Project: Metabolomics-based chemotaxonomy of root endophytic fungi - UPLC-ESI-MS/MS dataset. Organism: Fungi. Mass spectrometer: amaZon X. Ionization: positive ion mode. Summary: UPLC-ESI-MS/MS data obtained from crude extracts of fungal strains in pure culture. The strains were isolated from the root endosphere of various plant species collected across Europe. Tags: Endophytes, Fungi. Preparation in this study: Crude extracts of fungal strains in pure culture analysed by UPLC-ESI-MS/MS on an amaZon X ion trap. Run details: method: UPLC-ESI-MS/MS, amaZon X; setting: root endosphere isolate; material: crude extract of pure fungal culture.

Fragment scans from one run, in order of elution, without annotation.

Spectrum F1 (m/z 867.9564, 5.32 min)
strong (>30%): 720.4243 721.4025 850.5165 851.4563
medium (5-30%): 380.3217 412.3155 413.3279 414.3534 722.3984 723.3825
weak (<5%): 394.2617

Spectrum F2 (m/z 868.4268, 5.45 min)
strong (>30%): 722.3935 723.4374
medium (5-30%): 414.3218 415.2844 721.4843 724.3975 850.4401 851.5127 866.4361
weak (<5%): 378.3207 720.4034 722.7209

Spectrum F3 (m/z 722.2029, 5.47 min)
strong (>30%): 414.3238 576.3207 577.3334
medium (5-30%): 396.3215 412.2761 415.3368 574.3181 578.3414 704.2437 704.4352 720.3779
weak (<5%): 560.3348

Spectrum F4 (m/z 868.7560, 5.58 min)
strong (>30%): 722.4142 850.4875 851.4561
medium (5-30%): 378.2820 414.3241 723.4084 852.4531 866.4514
weak (<5%): 396.3846 724.3907

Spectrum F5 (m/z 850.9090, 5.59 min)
strong (>30%): 704.3833 705.3704
medium (5-30%): 378.3051 396.3009 397.3338 706.4143

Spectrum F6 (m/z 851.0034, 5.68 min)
strong (>30%): 704.4535 705.4003 706.4297
medium (5-30%): 364.3280 365.3048 378.3512 379.3478 380.3535 396.3525 397.4106 398.3718
weak (<5%): 688.3767 834.4293

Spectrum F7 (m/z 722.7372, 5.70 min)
strong (>30%): 704.3721 705.3826
medium (5-30%): 398.2533 414.3215 560.3798 576.3403 577.3538 578.3433 706.4083 720.3876
weak (<5%): 412.2602 574.3651

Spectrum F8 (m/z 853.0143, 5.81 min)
strong (>30%): 706.4174 707.3881
medium (5-30%): 398.3202 399.3160 708.3826

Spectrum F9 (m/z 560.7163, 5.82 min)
strong (>30%): 380.3409 398.3159
medium (5-30%): 197.1354 366.3242 367.3072 381.2866 399.3163 400.3440 440.3711
weak (<5%): 170.0528 382.3658

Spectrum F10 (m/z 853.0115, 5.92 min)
strong (>30%): 706.4551 707.3810
medium (5-30%): 398.3471 399.3525 708.4211
weak (<5%): 560.3372

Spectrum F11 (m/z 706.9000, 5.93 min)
strong (>30%): 398.3413 560.3551 561.3392
medium (5-30%): 380.3391 399.3504 562.3624

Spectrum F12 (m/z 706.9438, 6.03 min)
strong (>30%): 398.3126 560.3644 561.3126
medium (5-30%): 380.3387 399.3142 562.2985
weak (<5%): 400.2694

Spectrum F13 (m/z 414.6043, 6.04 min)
strong (>30%): 145.0855 157.0834 162.1157 173.0801 175.0904 213.0538 239.0844 252.3029 253.3073 266.3030 269.9733 287.1425 309.3656 323.7724 330.7408 360.0654 379.1470 394.9518 396.2138 397.1573 397.8030 398.0346
medium (5-30%): 151.0846 196.9282 198.0844 253.0893 260.1783 265.1611 269.0551 271.1634 334.2422 346.3030 381.1468 385.1497 395.1380 396.9536

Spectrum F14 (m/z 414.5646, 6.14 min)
strong (>30%): 397.1263 412.2959
medium (5-30%): 147.1227 185.0858 254.2278 270.0696 281.1156 301.1174 310.1608 360.0614 390.6566 394.3797 395.2107 396.2435 398.1613
weak (<5%): 199.0183 238.0805 253.1825 313.9741 370.1083 382.1210 405.6859

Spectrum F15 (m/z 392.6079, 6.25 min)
strong (>30%): 377.2425 379.2599
medium (5-30%): 378.2385

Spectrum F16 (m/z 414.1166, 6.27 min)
strong (>30%): 394.2473 395.2167 396.2121 397.2196 412.2988
medium (5-30%): 133.1447 155.0844 157.1711 161.2093 169.0530 212.0576 225.2459 267.1518 269.0841 279.2406 283.2924 285.1879 302.2374 310.0836 314.8305 317.0858 343.2306 345.1188 354.3038 359.0858 367.0046 369.1984 377.2239 380.2439 384.2687 385.3657 386.3044 392.3984 394.4285
weak (<5%): 225.0294 405.0003

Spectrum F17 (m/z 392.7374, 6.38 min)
strong (>30%): 377.2649 379.2715
medium (5-30%): 268.1787 373.1963 378.2626

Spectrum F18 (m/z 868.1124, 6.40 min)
strong (>30%): 395.2846 706.3748 722.3953 849.4326 850.4412 866.4747
medium (5-30%): 251.2112 269.1478 279.1758 297.1510 315.1314 377.3070 380.2677 381.3515 396.3231 398.3414 412.3513 413.3180 414.2203 575.3126 707.3509 720.5040 721.3970 723.4086 802.5106 819.9828 820.4955 821.6890 836.3885 841.6471 844.3436 848.8341 851.3407 851.5097 857.4313 864.4980

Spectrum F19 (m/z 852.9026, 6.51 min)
strong (>30%): 706.4125 707.4371
medium (5-30%): 398.3559 399.3291 708.4134
weak (<5%): 560.3470

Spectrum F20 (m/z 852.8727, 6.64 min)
strong (>30%): 706.4388 707.4041
medium (5-30%): 398.3106 399.3554 708.3976

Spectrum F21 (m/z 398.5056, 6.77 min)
strong (>30%): 145.1220 157.0806 171.1215 197.0359 253.1251 327.2299 380.3072 382.2596 383.2823 396.2900
medium (5-30%): 117.1307 119.0862 131.1127 137.1781 142.1336 143.0913 147.1365 159.1396 169.0748 170.8298 175.0084 182.0477 183.1251 185.1490 204.0962 211.1399 225.0810 243.1095 254.0845 282.3143 340.3350 368.2173 369.1156 379.1404 381.1678 384.2820

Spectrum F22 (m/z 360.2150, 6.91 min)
strong (>30%): 243.0757 340.0403 340.2950 341.1594 343.0412 345.2072
medium (5-30%): 131.0846 141.1429 144.0531 157.1154 183.9279 195.0214 198.2094 202.2045 212.2093 229.0058 233.1155 240.0844 244.0531 246.8065 258.0217 263.1349 267.1101 269.9543 287.0847 307.1193 311.9596 315.0654 316.2097 318.2911 328.0844 339.7712 341.9039 342.1953 344.0144

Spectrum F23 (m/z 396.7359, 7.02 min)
strong (>30%): 133.1659 282.3207 310.1407 353.2304 366.1732 377.2901 378.2996 379.2139 380.1980 381.2635
medium (5-30%): 157.1053 159.0383 171.0018 172.9993 174.0219 206.1972 247.1185 251.2053 269.1318 277.1735 282.1085 311.1406 318.9923 335.1364 336.1885 338.1823 355.2680 359.2296 361.0911 362.1632 367.8861 372.2758 374.9616 379.8446 382.2761 383.2531

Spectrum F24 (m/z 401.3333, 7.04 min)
strong (>30%): 119.0520 173.0925 215.0816 254.9959 261.1083 264.2748 275.0394 277.0529 299.0610 303.1640 315.1058 344.9908 358.9597 381.2340 382.2349 383.1613 384.1563 387.2513 399.3684
medium (5-30%): 146.9878 159.0945 175.1739 209.0399 259.1230 263.2241 279.1466 280.0796 294.2735 297.1155 317.0844 337.1172 340.2173 357.1507 363.1580 367.2083 371.0755

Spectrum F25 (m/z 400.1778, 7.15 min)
strong (>30%): 398.3080
medium (5-30%): 161.1385 253.1669 365.1971 380.2292 381.1953 383.1775

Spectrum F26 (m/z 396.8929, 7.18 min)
strong (>30%): 161.1067 253.1425 282.2878 376.1973 377.0392 377.2713 378.2702 379.2052 381.1620
medium (5-30%): 119.0805 149.1698 157.0627 171.1487 201.0580 215.1497 218.1526 245.0631 256.2184 271.0955 274.2178 283.1905 285.1550 293.1554 310.0011 311.2131 323.1031 335.0743 336.0656 348.0822 370.4442 372.3155 373.0070 374.0673 378.0568 389.8044 394.3500

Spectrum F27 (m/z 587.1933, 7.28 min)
strong (>30%): 425.2664
medium (5-30%): 267.1664 377.2970 389.2946 407.2830 423.2815 426.2647 569.2789
weak (<5%): 295.1889 424.3716

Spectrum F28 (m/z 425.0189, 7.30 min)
strong (>30%): 393.2281 395.2761 405.2209 406.2372 407.2532
medium (5-30%): 139.1492 161.0425 189.1445 199.1613 215.1835 217.0990 225.1057 243.0957 245.1285 249.1438 251.1583 265.0679 267.1584 279.1767 281.1193 283.0922 285.1452 293.1486 295.1932 301.2112 307.1079 325.1810 337.1828 367.1894 375.2262 377.2186 387.2950 389.2422 396.2436 397.2164 408.2525

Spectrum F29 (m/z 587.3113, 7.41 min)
strong (>30%): 407.2886 423.2943 425.2830 569.2864
medium (5-30%): 267.1135 285.1516 295.1439 296.2172 373.2635 389.3186 395.3340 405.2769 408.3123 409.3090 424.2845 426.2591 427.2540 517.2914 533.2313 551.1997 552.2489 567.3246 567.9213 568.2781 570.1923
weak (<5%): 269.1679 374.2701 467.2761

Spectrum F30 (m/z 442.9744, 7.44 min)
strong (>30%): 407.2650 423.2686 425.2719 426.2812
medium (5-30%): 249.1134 255.0853 265.1443 267.1340 269.1932 271.2017 279.1024 283.1736 284.1791 285.2070 295.1592 297.2219 301.2426 307.1430 310.1720 311.1503 325.1041 329.1373 341.3101 365.2778 367.2450 371.2245 389.3512 393.3373 395.2961 405.2701 406.1881 408.1754 411.2710 424.2861
weak (<5%): 313.2459 387.2573

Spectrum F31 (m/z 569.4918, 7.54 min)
strong (>30%): 267.1790 407.2724
medium (5-30%): 265.1266 389.2634 408.2620
weak (<5%): 211.0977 237.1186 409.3013

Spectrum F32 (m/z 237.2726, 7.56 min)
strong (>30%): 118.0624
medium (5-30%): 108.0744 119.1065 127.1313 135.1142 143.0962 145.1381 147.0921 150.0166 151.1131 155.0786 159.0799 177.0185 191.1001 195.0120 201.1222 219.1572
weak (<5%): 107.1183

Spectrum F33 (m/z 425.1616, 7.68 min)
strong (>30%): 243.1298 281.1704 283.1277 285.1871 311.1432 325.1935 393.2542 405.2607 407.2723
medium (5-30%): 139.0993 171.0695 187.0624 189.1135 199.1346 215.1676 225.1740 227.1584 229.1036 257.1388 265.1301 267.1391 282.1611 284.1250 293.2162 295.1484 309.1722 323.1920 326.2064 335.1451 375.2114 377.2188 389.2245 394.2643 395.2158 406.2093 408.2933

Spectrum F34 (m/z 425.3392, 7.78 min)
strong (>30%): 245.1438 283.1595 285.1618 327.1886 395.2620
medium (5-30%): 173.1609 227.1190 231.1122 243.0939 265.1721 267.1463 269.2192 281.1700 284.1654 286.1887 295.1543 307.2512 311.1842 313.1649 314.1743 323.1180 325.1992 328.1834 337.1875 351.1341 367.2102 389.1828 396.2531 405.2243 406.1927 407.2372 408.1933
weak (<5%): 187.1109 287.1809 293.1534 365.1687

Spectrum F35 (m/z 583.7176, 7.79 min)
strong (>30%): 421.2603 422.2762
medium (5-30%): 423.3000
weak (<5%): 281.1342

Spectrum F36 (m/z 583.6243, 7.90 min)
strong (>30%): 421.2588
medium (5-30%): 422.2798 423.2927 567.2711
weak (<5%): 259.1225 405.3114 564.9578 566.4280

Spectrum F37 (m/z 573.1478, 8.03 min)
strong (>30%): 411.2870 412.3158
medium (5-30%): 409.2440 410.3705

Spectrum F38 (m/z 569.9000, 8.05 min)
strong (>30%): 267.1566 407.2564
medium (5-30%): 265.1848 268.1750 389.3176 408.2847 409.3170 510.9668 553.2263 556.0142
weak (<5%): 213.1296 269.1472 291.1782 295.1818 319.2815

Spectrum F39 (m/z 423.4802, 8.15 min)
strong (>30%): 157.0845 223.0463 225.1586 267.2078 295.1061 296.0132 311.1816 325.2200 351.1107 369.1326 405.1679 407.1883
medium (5-30%): 133.0690 190.1778 211.1155 213.1886 223.2036 229.1249 244.9327 252.1835 266.1469 269.0535 277.0782 283.1464 293.8660 325.9281 352.0344 359.1469 361.3655 387.2474 388.1318 393.2093 395.3342 396.2715 401.1469 403.1824

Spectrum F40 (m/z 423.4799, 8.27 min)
strong (>30%): 281.1550 283.1519 325.1595 393.2206 405.2637 406.2656 407.2514
medium (5-30%): 171.0730 175.0774 197.1727 199.1637 211.0660 225.1281 227.1362 229.0340 239.0860 263.0724 265.0269 279.1068 293.1527 294.1420 295.1750 297.1099 309.1902 311.1815 317.1606 337.1890 363.2375 375.1382 377.2978 387.2806 389.3581 395.2296 396.9621 403.8376 404.2897
